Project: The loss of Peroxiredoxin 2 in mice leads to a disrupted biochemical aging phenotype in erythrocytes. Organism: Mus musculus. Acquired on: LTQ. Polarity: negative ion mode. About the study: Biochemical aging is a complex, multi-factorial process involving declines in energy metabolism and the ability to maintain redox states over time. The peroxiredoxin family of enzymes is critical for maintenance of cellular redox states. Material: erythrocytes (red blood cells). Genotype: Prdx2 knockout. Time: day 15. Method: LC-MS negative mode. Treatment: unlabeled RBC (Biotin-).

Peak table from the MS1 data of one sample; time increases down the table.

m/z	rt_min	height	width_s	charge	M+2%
513.4	4.57	9.9e2	5	-	-
403.0	4.57	9.7e2	7	-	-
174.3	4.58	9.5e3	2	-	-
327.3	4.58	1.8e3	3	-	-
408.8	4.58	1.5e3	8	-	-
429.1	4.58	1.2e3	8	-	-
248.2	4.58	1.1e3	10	-	-
667.5	4.58	1.1e3	3	-	-
363.0	4.58	1.4e3	3	-	-
388.5	4.58	1.2e3	5	-	-
462.7	4.58	1.1e3	3	-	-
355.3	4.58	1.1e3	7	-	-
360.7	4.58	1.0e3	3	-	-
539.8	4.58	1.0e3	9	-	-
370.6	4.59	1.9e3	7	-	-
458.3	4.59	1.7e3	5	-	-
345.1	4.59	1.3e3	2	-	-
523.3	4.59	1.3e3	5	-	-
366.3	4.59	1.2e3	10	-	-
443.4	4.59	1.1e3	3	-	-
490.1	4.59	1.0e3	6	-	-
451.7	4.59	9.9e2	5	-	-
311.2	4.60	5.1e3	4	-	-
239.1	4.60	4.7e3	3	-	-
372.8	4.60	2.0e3	10	-	-
456.2	4.60	1.6e3	5	-	-
504.2	4.60	1.6e3	4	-	-
630.1	4.60	1.2e3	4	-	-
337.4	4.60	1.2e3	4	-	-
414.1	4.60	1.0e3	3	-	-
673.2	4.61	2.1e3	2	-	-
266.3	4.61	2.0e3	3	-	-
476.2	4.61	1.7e3	3	-	-
258.5	4.61	1.7e3	3	-	-
513.0	4.61	1.3e3	3	-	-
438.7	4.61	1.3e3	9	-	-
288.7	4.61	1.2e3	3	-	-
540.2	4.61	9.9e2	4	-	-
484.7	4.61	2.1e3	2	-	-
343.2	4.61	2.1e3	3	-	-
336.2	4.61	1.4e3	2	-	-
375.3	4.61	1.3e3	3	-	-
475.0	4.61	1.2e3	6	-	-
353.0	4.61	1.1e3	6	-	-
612.8	4.61	1.1e3	2	1	-
430.1	4.61	1.0e3	2	-	-
585.7	4.61	9.7e2	6	-	-
212.2	4.62	5.3e3	5	-	-
262.1	4.62	2.4e3	2	-	-
407.8	4.62	1.8e3	9	-	-
264.3	4.62	1.8e3	11	-	-
308.5	4.62	1.7e3	7	-	-
272.3	4.62	1.4e3	5	-	-
251.8	4.62	1.3e3	5	-	-
615.7	4.62	1.0e3	5	-	-
632.1	4.63	2.8e3	4	1	-
345.5	4.63	1.8e3	9	-	-
332.6	4.63	1.6e3	7	-	-
508.2	4.63	1.3e3	2	-	-
344.2	4.63	1.2e3	4	-	-
617.6	4.63	1.1e3	4	-	-
616.4	4.63	1.1e3	2	-	-
858.9	4.64	2.0e3	3	1	-
350.6	4.64	1.6e3	11	-	-
310.2	4.64	1.3e3	5	-	-
452.2	4.64	1.2e3	5	-	-
432.4	4.64	1.2e3	8	-	-
525.3	4.64	9.6e2	4	-	-
250.3	4.64	2.7e3	3	-	-
363.3	4.64	2.0e3	2	-	-
142.2	4.64	1.6e3	18	-	-
560.1	4.64	1.4e3	2	-	-
503.0	4.64	1.3e3	3	-	-
328.7	4.65	5.1e3	4	-	-
398.4	4.65	2.6e3	3	-	-
321.3	4.65	1.6e3	4	-	-
324.8	4.65	1.5e3	8	-	-
592.2	4.65	1.4e3	3	-	-
605.6	4.65	1.4e3	4	-	-
504.8	4.65	1.2e3	3	-	-
816.5	4.65	1.2e3	3	-	-
535.2	4.65	1.1e3	4	-	-
481.7	4.65	1.1e3	5	-	-
598.2	4.65	1.1e3	3	-	-
405.4	4.65	1.0e3	5	-	-
503.7	4.65	9.7e2	4	-	-
377.0	4.66	5.9e3	2	1	-
265.1	4.66	2.8e3	5	-	-
398.9	4.66	2.8e3	3	-	-
587.7	4.66	2.3e3	3	-	-
586.7	4.66	2.2e3	2	-	-
396.5	4.66	2.1e3	3	1	-
417.2	4.66	1.8e3	2	-	-
543.8	4.66	1.7e3	3	-	-
566.4	4.66	1.6e3	2	-	-
609.9	4.66	1.3e3	2	-	-
434.2	4.66	1.2e3	10	-	-
531.9	4.66	1.1e3	3	-	-
608.8	4.66	1.1e3	12	-	-
488.8	4.66	1.1e3	6	-	-
